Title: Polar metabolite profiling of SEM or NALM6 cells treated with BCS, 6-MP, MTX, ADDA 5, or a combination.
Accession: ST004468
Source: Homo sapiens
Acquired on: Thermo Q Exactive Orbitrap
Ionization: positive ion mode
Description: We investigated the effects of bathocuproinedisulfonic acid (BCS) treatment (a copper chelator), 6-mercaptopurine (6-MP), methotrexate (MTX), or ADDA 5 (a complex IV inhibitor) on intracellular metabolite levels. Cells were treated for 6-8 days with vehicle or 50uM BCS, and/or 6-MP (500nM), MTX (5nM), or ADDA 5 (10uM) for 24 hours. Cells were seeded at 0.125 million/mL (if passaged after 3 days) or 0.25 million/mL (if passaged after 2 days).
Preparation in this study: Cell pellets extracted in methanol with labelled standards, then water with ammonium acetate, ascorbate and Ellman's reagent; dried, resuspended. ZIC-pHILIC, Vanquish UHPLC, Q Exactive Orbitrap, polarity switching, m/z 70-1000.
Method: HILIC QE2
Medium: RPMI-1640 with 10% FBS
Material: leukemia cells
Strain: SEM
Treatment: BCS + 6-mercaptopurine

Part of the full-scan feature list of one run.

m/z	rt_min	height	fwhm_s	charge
219.061	9.23	1.2e6	15	-
85.052	9.23	4.2e5	12	-
112.039	9.23	4.1e5	29	-
507.127	9.23	2.8e5	15	-
75.031	9.23	2.6e5	9	-
159.113	9.23	2.4e5	62	-
89.060	9.23	1.8e5	15	-
420.318	9.23	1.5e5	23	-
85.052	9.25	3.9e5	13	-
335.091	9.25	2.4e5	15	-
147.091	9.27	3.2e5	13	-
147.062	9.27	3.0e5	10	-
332.097	9.27	1.8e5	16	-
209.077	9.30	9.2e5	34	-
147.125	9.30	3.0e5	13	-
391.018	9.30	2.2e5	18	-
80.049	9.30	2.1e5	37	-
363.062	9.30	2.1e5	15	-
117.102	9.30	1.7e5	40	-
95.013	9.32	1.2e6	19	-
74.024	9.32	4.8e5	6	-
237.006	9.32	3.5e5	16	-
517.130	9.32	3.1e5	15	-
463.119	9.32	2.7e5	18	-
284.029	9.32	2.5e5	12	-
159.029	9.32	1.9e5	20	-
269.106	9.32	1.7e5	16	-
360.150	9.32	1.6e5	12	-
368.082	9.35	9.0e5	12	-
394.078	9.35	5.6e5	15	-
222.061	9.35	4.9e5	25	-
344.073	9.35	2.5e5	18	-
204.050	9.35	1.6e5	7	-
194.066	9.37	1.3e6	19	-
311.050	9.37	8.4e5	13	-
267.061	9.37	7.0e5	15	-
365.105	9.37	5.4e5	16	-
363.114	9.37	4.5e5	13	-
255.017	9.37	3.2e5	15	-
344.097	9.37	3.0e5	29	-
286.055	9.37	2.8e5	18	-
150.027	9.37	2.2e5	623	-
492.114	9.37	2.0e5	9	-
223.071	9.37	1.8e5	15	-
435.019	9.37	1.5e5	10	-
70.029	9.37	1.5e5	6	-
379.098	9.37	1.5e5	13	-
185.092	9.40	1.5e6	6	-
129.018	9.40	1.4e6	19	-
219.097	9.40	9.7e5	6	-
441.162	9.40	8.9e5	7	-
90.055	9.40	8.8e5	12	-
167.045	9.40	8.7e5	10	-
375.040	9.40	8.7e5	23	-
217.082	9.40	7.8e5	10	-
74.024	9.40	7.7e5	9	-
248.076	9.40	7.1e5	16	-
157.061	9.40	6.9e5	15	-
201.087	9.40	6.2e5	9	-
274.103	9.40	6.2e5	16	-
365.082	9.40	6.1e5	15	-
364.098	9.40	5.6e5	12	-
235.092	9.40	5.5e5	16	-
318.081	9.40	5.3e5	19	-
213.087	9.40	5.0e5	15	-
277.103	9.40	5.0e5	15	-
265.103	9.40	4.9e5	16	-
292.114	9.40	4.6e5	6	-
289.103	9.40	4.3e5	76	-
234.097	9.40	4.2e5	64	-
159.076	9.40	4.0e5	9	-
447.105	9.40	3.5e5	13	-
113.023	9.40	3.5e5	25	-
320.108	9.40	3.5e5	20	-
259.092	9.40	3.4e5	26	-
189.087	9.40	3.3e5	12	-
319.077	9.40	3.1e5	13	-
229.082	9.40	2.9e5	28	-
567.050	9.40	2.8e5	18	-
183.077	9.40	2.6e5	18	-
199.072	9.40	2.6e5	10	-
127.050	9.40	2.4e5	16	-
202.082	9.40	2.3e5	12	-
165.066	9.40	2.1e5	15	-
186.040	9.40	2.1e5	22	-
393.114	9.40	2.1e5	12	-
227.103	9.40	2.1e5	20	-
331.077	9.40	2.0e5	12	-
338.072	9.40	2.0e5	32	-
445.977	9.40	1.9e5	40	-
359.108	9.40	1.9e5	38	-
334.124	9.40	1.7e5	10	-
349.087	9.40	1.7e5	10	-
312.082	9.40	1.6e5	18	-
72.081	9.40	1.5e5	18	-
124.063	9.40	1.4e5	12	-
244.081	9.40	1.4e5	9	-
141.018	9.42	1.8e6	20	-
215.066	9.42	1.7e6	15	1
227.066	9.42	1.2e6	12	-
197.056	9.42	9.6e5	15	-
351.043	9.42	7.5e5	16	-
493.111	9.42	6.6e5	13	1
204.044	9.42	5.6e5	18	-
158.154	9.42	5.5e5	15	-
144.982	9.42	4.8e5	56	-
551.073	9.42	4.5e5	18	1
276.998	9.42	4.4e5	16	-
264.084	9.42	3.8e5	10	-
416.066	9.42	3.4e5	26	-
177.066	9.42	3.1e5	16	-
181.061	9.42	3.1e5	16	-
452.103	9.42	2.7e5	9	-
272.087	9.42	2.5e5	13	-
434.092	9.42	2.2e5	31	-
163.050	9.42	1.9e5	15	-
114.055	9.42	1.9e5	12	-
334.076	9.42	1.9e5	23	-
118.050	9.42	1.8e5	15	-
424.108	9.42	1.7e5	23	-
211.071	9.42	1.6e5	15	-
458.086	9.42	1.6e5	10	-
360.060	9.45	1.4e6	18	-
199.021	9.45	1.2e6	15	-
291.082	9.45	1.2e6	15	-
88.039	9.45	1.1e6	12	-
232.043	9.45	1.1e6	13	-
378.083	9.45	1.1e6	20	-
188.055	9.45	9.9e5	13	-
393.102	9.45	9.2e5	16	1
382.042	9.45	9.1e5	13	-
136.060	9.45	8.9e5	12	-
179.045	9.45	7.1e5	13	-
381.113	9.45	5.8e5	18	-
429.059	9.45	5.7e5	10	1
666.131	9.45	4.3e5	16	-
134.058	9.45	4.1e5	12	-
209.056	9.45	3.8e5	12	-
456.058	9.45	3.2e5	19	-
189.051	9.45	2.8e5	9	-
399.012	9.45	2.7e5	15	-
312.092	9.45	2.7e5	25	-
366.102	9.45	2.5e5	13	-
377.086	9.45	2.4e5	18	-
200.055	9.45	2.4e5	20	-
344.058	9.45	2.3e5	18	-
151.050	9.45	2.1e5	13	-
413.064	9.45	2.0e5	12	-
423.124	9.45	1.9e5	18	-
156.066	9.45	1.7e5	20	-
252.071	9.45	1.7e5	15	-
113.035	9.45	1.6e5	15	-
415.098	9.45	1.5e5	16	-
298.053	9.45	1.5e5	12	-
166.071	9.47	1.8e6	13	-
231.061	9.47	1.5e6	9	-
239.066	9.47	1.4e6	9	-
339.103	9.47	1.1e6	13	-
303.082	9.47	9.7e5	12	1
190.071	9.47	9.3e5	13	-
178.071	9.47	9.3e5	12	-
173.056	9.47	9.2e5	15	-
264.071	9.47	8.7e5	15	-
537.042	9.47	8.6e5	22	1
206.066	9.47	8.6e5	13	-
86.060	9.47	7.0e5	13	-
155.045	9.47	6.4e5	12	-
324.092	9.47	6.3e5	16	-
301.053	9.47	6.1e5	10	-
134.045	9.47	5.9e5	7	-
433.108	9.47	5.4e5	13	-
415.081	9.47	5.1e5	10	-
306.082	9.47	5.0e5	16	-
230.027	9.47	4.4e5	12	-
193.054	9.47	4.2e5	18	-
345.043	9.47	4.2e5	12	-
176.055	9.47	3.8e5	12	-
164.055	9.47	3.7e5	12	-
127.039	9.47	3.6e5	20	-
101.060	9.47	3.6e5	12	-
218.066	9.47	3.6e5	20	-
238.092	9.47	3.3e5	13	-
222.097	9.47	3.1e5	26	-
320.061	9.47	3.1e5	15	-
384.090	9.47	2.7e5	18	-
376.086	9.47	2.6e5	18	-
376.042	9.47	2.5e5	22	-
305.049	9.47	2.5e5	10	-
431.093	9.47	2.2e5	20	-
262.103	9.47	2.1e5	12	-
171.029	9.47	2.0e5	10	-
342.103	9.47	2.0e5	15	-
346.113	9.47	2.0e5	19	-
375.103	9.47	2.0e5	20	-
474.083	9.47	2.0e5	16	-
187.024	9.47	1.9e5	15	-
317.048	9.47	1.7e5	15	-
100.039	9.47	1.6e5	50	-
282.081	9.47	1.6e5	18	-
143.034	9.47	1.5e5	20	-
124.039	9.47	1.4e5	18	-
144.066	9.49	1.5e6	6	-
290.098	9.49	1.4e6	9	-
172.060	9.49	1.1e6	12	-
316.065	9.49	7.7e5	15	-
364.123	9.49	6.9e5	20	-
87.044	9.49	6.6e5	10	-
214.071	9.49	6.6e5	13	-
340.087	9.49	6.3e5	18	-
160.060	9.49	5.4e5	19	-
249.072	9.49	5.4e5	9	-
177.087	9.49	5.3e5	20	-
296.097	9.49	4.9e5	15	-
352.087	9.49	4.5e5	16	-
258.060	9.49	4.5e5	13	-
213.048	9.49	4.2e5	12	-
281.061	9.49	3.9e5	18	-
195.077	9.49	3.1e5	19	-
216.050	9.49	2.9e5	15	-
261.071	9.49	2.7e5	20	-
365.118	9.49	2.7e5	22	-
248.124	9.49	2.5e5	16	-
100.076	9.49	2.5e5	16	-
375.091	9.49	2.4e5	38	-
360.092	9.49	2.3e5	18	-
385.069	9.49	2.3e5	9	-
190.082	9.49	2.0e5	7	-
301.066	9.49	2.0e5	18	-
271.092	9.49	2.0e5	19	-
155.034	9.49	2.0e5	16	-
348.092	9.49	1.8e5	22	-
343.075	9.49	1.6e5	10	-
212.055	9.49	1.6e5	15	-
391.098	9.52	1.7e6	13	1
302.098	9.52	5.3e5	15	-
202.071	9.52	3.2e5	19	-
377.118	9.52	2.3e5	26	-
246.108	9.52	2.0e5	12	-
175.071	9.52	1.8e5	7	-
390.103	9.52	1.8e5	15	-
430.091	9.52	1.6e5	35	-
243.061	9.52	1.6e5	9	-
148.054	9.54	1.2e6	6	-
508.111	9.54	6.2e5	12	-
148.052	9.54	5.5e5	13	-
203.114	9.54	3.2e5	13	-
369.053	9.54	2.7e5	13	-
270.102	9.54	1.4e5	28	-
355.068	9.57	9.6e5	12	-
338.119	9.57	7.5e5	10	-
530.038	9.57	4.5e5	13	-
232.093	9.57	4.5e5	18	-
241.082	9.57	3.1e5	23	-
85.052	9.57	1.6e5	16	-
126.055	9.59	3.1e5	19	-
509.161	9.59	2.2e5	7	-
84.042	9.59	1.6e5	7	-
123.100	9.59	1.5e5	26	-
358.072	9.59	1.4e5	6	-
380.167	9.59	1.4e5	54	-
131.034	9.62	1.2e6	15	-
198.051	9.62	7.2e5	13	-
85.028	9.62	6.7e5	15	-
295.113	9.62	4.8e5	26	-
280.136	9.62	4.4e5	265	-
89.055	9.62	3.8e5	15	-
317.083	9.62	3.4e5	9	-
97.028	9.62	2.4e5	35	-
119.090	9.62	2.1e5	119	-
136.064	9.64	1.5e6	12	-
96.044	9.64	1.1e6	22	-
76.039	9.64	9.7e5	13	-
132.057	9.64	2.4e5	15	-
89.060	9.64	1.4e5	40	-
149.058	9.66	9.7e5	15	-
156.042	9.66	3.2e5	16	-
538.135	9.66	2.9e5	13	-
240.108	9.66	2.2e5	22	-
150.076	9.66	2.1e5	15	-
107.065	9.66	2.0e5	15	-
384.114	9.66	2.0e5	15	-
425.044	9.66	1.9e5	15	-
303.118	9.66	1.7e5	9	-
554.134	9.66	1.7e5	7	-
153.071	9.66	1.6e5	15	-
184.061	9.69	9.4e5	16	-
110.057	9.69	7.9e5	15	-
216.063	9.69	7.7e5	12	-
237.108	9.69	4.3e5	19	-
184.101	9.69	3.6e5	15	-
604.061	9.69	2.7e5	10	-
145.050	9.69	2.2e5	28	-
148.013	9.69	2.0e5	15	-
145.069	9.69	1.9e5	19	-
185.071	9.71	1.5e6	10	-
298.096	9.71	4.9e5	18	-
222.029	9.71	2.9e5	15	-
263.054	9.71	2.4e5	19	-
515.135	9.71	2.2e5	10	-
213.160	9.71	2.1e5	601	-
86.096	9.74	5.9e5	12	-
115.039	9.74	2.6e5	19	-
516.153	9.74	2.3e5	12	-
264.047	9.74	2.0e5	19	-
162.069	9.74	1.8e5	12	-
174.076	9.74	1.6e5	32	-
126.055	9.76	3.7e5	18	-
389.120	9.76	3.5e5	12	-
368.082	9.76	3.4e5	19	-
166.026	9.76	2.8e5	19	-
247.140	9.76	2.0e5	12	-
573.130	9.76	1.7e5	9	-
186.053	9.76	1.6e5	18	-
390.063	9.79	2.9e5	13	-
179.064	9.79	2.7e5	53	-
584.146	9.79	2.7e5	32	-
427.105	9.79	2.2e5	6	-
164.080	9.79	2.0e5	18	-
117.102	9.79	1.9e5	9	-
395.161	9.79	1.8e5	10	-
220.082	9.81	1.8e6	13	-
710.116	9.81	5.3e5	12	1
184.138	9.81	2.8e5	23	-
279.159	9.81	2.6e5	710	-
191.164	9.81	1.8e5	40	-
159.076	9.81	1.8e5	16	-
98.984	9.84	1.2e6	16	-
136.060	9.84	7.4e5	13	-
174.128	9.84	3.5e5	634	-
184.089	9.84	3.1e5	25	-
176.103	9.84	2.3e5	15	-
90.091	9.84	1.9e5	32	-
463.119	9.84	1.5e5	10	-
227.183	9.84	1.5e5	23	-
118.065	9.84	1.5e5	16	-
331.113	9.84	1.5e5	7	-
134.045	9.86	1.6e6	12	-
139.055	9.86	1.3e6	10	-
691.137	9.86	4.9e5	13	-
351.075	9.86	3.7e5	16	-
560.078	9.86	3.6e5	16	-
92.046	9.86	2.9e5	10	-
311.051	9.86	2.8e5	12	-
244.191	9.86	2.6e5	502	-
345.105	9.86	2.5e5	9	-
116.034	9.86	2.4e5	12	-
529.047	9.86	2.4e5	15	-
188.103	9.86	1.9e5	25	-
616.171	9.86	1.5e5	13	-
229.082	9.86	1.5e5	25	-
527.052	9.88	1.8e6	19	-
310.113	9.88	5.3e5	19	-
428.093	9.88	3.4e5	15	-
164.067	9.88	2.1e5	35	-
263.049	9.88	2.0e5	13	-
199.144	9.88	1.5e5	29	-
244.081	9.88	1.5e5	12	-
437.092	9.91	6.1e5	20	1
158.154	9.91	5.3e5	109	-
454.119	9.91	4.1e5	18	-
376.098	9.91	3.7e5	13	-
430.037	9.91	2.6e5	16	-
309.079	9.91	2.4e5	10	-
184.141	9.91	2.2e5	31	-
184.102	9.91	2.2e5	9	-
194.085	9.91	1.6e5	106	-
401.070	9.91	1.5e5	7	-
173.201	9.91	1.5e5	9	-
184.044	9.91	1.5e5	28	-
376.026	9.93	4.3e5	13	-
197.092	9.93	3.7e5	44	-
272.999	9.93	3.5e5	12	-
279.082	9.93	3.5e5	18	-
530.055	9.93	3.3e5	18	-
355.011	9.93	2.6e5	10	-
340.989	9.93	2.1e5	13	-
80.973	9.93	2.0e5	26	-
126.266	9.93	1.5e5	12	-
177.033	9.93	1.5e5	9	-
357.008	9.93	1.4e5	9	-
315.080	9.96	9.6e5	12	-
198.076	9.96	3.5e5	18	-
336.140	9.96	2.4e5	13	-
398.082	9.96	2.0e5	7	-
328.124	9.96	1.9e5	22	-
136.039	9.96	1.8e5	35	-
660.146	9.96	1.5e5	22	-
261.071	9.98	1.8e6	13	1
140.011	9.98	1.3e6	12	-
528.055	9.98	4.0e5	18	-
981.142	9.98	3.7e5	16	1
345.034	9.98	3.5e5	9	-
441.060	9.98	2.7e5	16	-
163.133	9.98	1.8e5	526	-
124.039	9.98	1.8e5	50	-
543.026	9.98	1.6e5	18	-
195.123	9.98	1.4e5	26	-
214.071	10.01	1.1e6	19	1
649.094	10.01	7.9e5	13	1
285.094	10.01	2.0e5	157	-
